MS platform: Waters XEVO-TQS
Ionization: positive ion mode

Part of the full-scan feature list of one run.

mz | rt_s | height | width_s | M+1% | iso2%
123.631 | 387 | 3.6e6 | 57 | - | -
216.936 | 387 | 2.8e6 | 19 | - | -
73.805 | 387 | 2.7e6 | 4 | - | -
433.555 | 388 | 6.0e6 | 7 | - | -
415.179 | 388 | 4.8e6 | 4 | - | -
433.683 | 388 | 3.7e6 | 4 | - | -
199.710 | 388 | 3.4e6 | 18 | - | -
433.619 | 388 | 3.1e6 | 7 | - | -
74.254 | 388 | 3.0e6 | 9 | - | -
415.371 | 389 | 5.1e6 | 4 | - | -
414.859 | 389 | 4.9e6 | 4 | - | -
165.514 | 389 | 4.7e6 | 105 | - | -
145.341 | 389 | 2.8e6 | 9 | - | -
182.932 | 389 | 2.6e6 | 9 | - | -
176.913 | 390 | 4.1e6 | 9 | - | -
98.655 | 390 | 3.5e6 | 32 | - | -
157.381 | 390 | 3.1e6 | 11 | - | -
120.813 | 390 | 3.0e6 | 6 | - | -
198.686 | 390 | 2.9e6 | 11 | - | -
160.775 | 390 | 2.8e6 | 10 | - | -
173.583 | 391 | 3.5e6 | 25 | - | -
142.972 | 391 | 3.0e6 | 20 | - | -
176.977 | 391 | 2.9e6 | 16 | - | -
111.463 | 391 | 2.8e6 | 8 | - | -
144.252 | 392 | 3.6e6 | 11 | - | -
117.227 | 392 | 3.6e6 | 8 | - | -
74.062 | 392 | 3.1e6 | 6 | - | -
195.164 | 393 | 4.1e6 | 10 | - | -
165.834 | 393 | 4.0e6 | 112 | - | -
116.779 | 393 | 3.4e6 | 19 | - | -
142.011 | 393 | 2.8e6 | 11 | - | -
183.188 | 393 | 2.7e6 | 15 | - | -
516.469 | 394 | 5.2e6 | 4 | - | -
165.578 | 394 | 4.9e6 | 18 | - | -
166.730 | 394 | 3.4e6 | 25 | - | -
140.794 | 394 | 2.8e6 | 19 | - | -
516.276 | 395 | 3.7e6 | 6 | - | -
165.962 | 395 | 3.7e6 | 16 | - | -
515.956 | 395 | 3.5e6 | 5 | - | -
516.340 | 395 | 3.5e6 | 4 | - | -
516.212 | 395 | 3.5e6 | 4 | - | -
166.218 | 395 | 3.4e6 | 8 | - | -
217.000 | 395 | 3.2e6 | 19 | - | -
216.808 | 395 | 3.2e6 | 12 | - | -
516.084 | 395 | 3.1e6 | 4 | - | -
143.932 | 395 | 3.1e6 | 9 | - | -
159.302 | 395 | 2.8e6 | 15 | - | -
198.750 | 396 | 3.9e6 | 52 | - | -
121.134 | 396 | 3.4e6 | 21 | - | -
141.243 | 396 | 3.1e6 | 8 | - | -
166.346 | 396 | 2.5e6 | 5 | - | -
121.005 | 397 | 4.9e6 | 33 | - | -
249.210 | 397 | 4.4e6 | 19 | - | -
209.252 | 397 | 3.6e6 | 14 | - | -
73.934 | 397 | 3.2e6 | 23 | - | -
117.355 | 397 | 3.2e6 | 6 | - | -
158.405 | 397 | 3.0e6 | 14 | - | -
217.320 | 397 | 2.9e6 | 12 | - | -
172.622 | 397 | 2.8e6 | 9 | - | -
285.261 | 398 | 6.0e6 | 16 | - | -
217.064 | 398 | 3.5e6 | 25 | - | -
208.932 | 398 | 3.1e6 | 12 | - | -
120.749 | 398 | 3.0e6 | 14 | - | -
98.591 | 398 | 2.7e6 | 11 | - | -
182.228 | 398 | 2.6e6 | 4 | - | -
326.754 | 398 | 2.4e6 | 8 | - | -
248.826 | 399 | 5.4e6 | 16 | - | -
248.762 | 399 | 4.9e6 | 13 | - | -
249.402 | 399 | 4.0e6 | 11 | - | -
228.591 | 399 | 3.9e6 | 6 | - | -
228.655 | 399 | 3.8e6 | 6 | - | -
209.380 | 399 | 3.2e6 | 8 | - | -
116.138 | 399 | 2.9e6 | 25 | - | -
99.999 | 399 | 2.7e6 | 15 | - | -
182.996 | 399 | 2.6e6 | 10 | - | -
284.813 | 400 | 5.2e6 | 15 | - | -
285.453 | 400 | 4.9e6 | 13 | - | -
178.962 | 400 | 4.1e6 | 19 | - | -
121.198 | 400 | 3.9e6 | 29 | - | -
115.882 | 400 | 3.3e6 | 21 | - | -
100.192 | 400 | 3.2e6 | 10 | - | -
200.222 | 400 | 3.0e6 | 4 | - | -
181.523 | 400 | 2.8e6 | 21 | - | -
124.592 | 400 | 2.8e6 | 9 | - | -
285.005 | 401 | 5.4e6 | 16 | - | -
284.749 | 401 | 5.0e6 | 13 | - | -
285.133 | 401 | 4.9e6 | 15 | - | -
100.064 | 401 | 4.3e6 | 14 | - | -
143.228 | 401 | 4.2e6 | 40 | - | -
285.517 | 401 | 4.0e6 | 13 | - | -
209.316 | 401 | 3.8e6 | 16 | - | -
249.338 | 401 | 3.8e6 | 14 | - | -
285.581 | 401 | 3.5e6 | 13 | - | -
99.807 | 401 | 3.3e6 | 16 | - | -
99.231 | 401 | 3.2e6 | 12 | - | -
98.847 | 401 | 3.0e6 | 10 | - | -
100.128 | 401 | 2.8e6 | 10 | - | -
122.350 | 401 | 2.7e6 | 31 | - | -
116.074 | 401 | 2.5e6 | 11 | - | -
284.877 | 402 | 4.4e6 | 19 | - | -
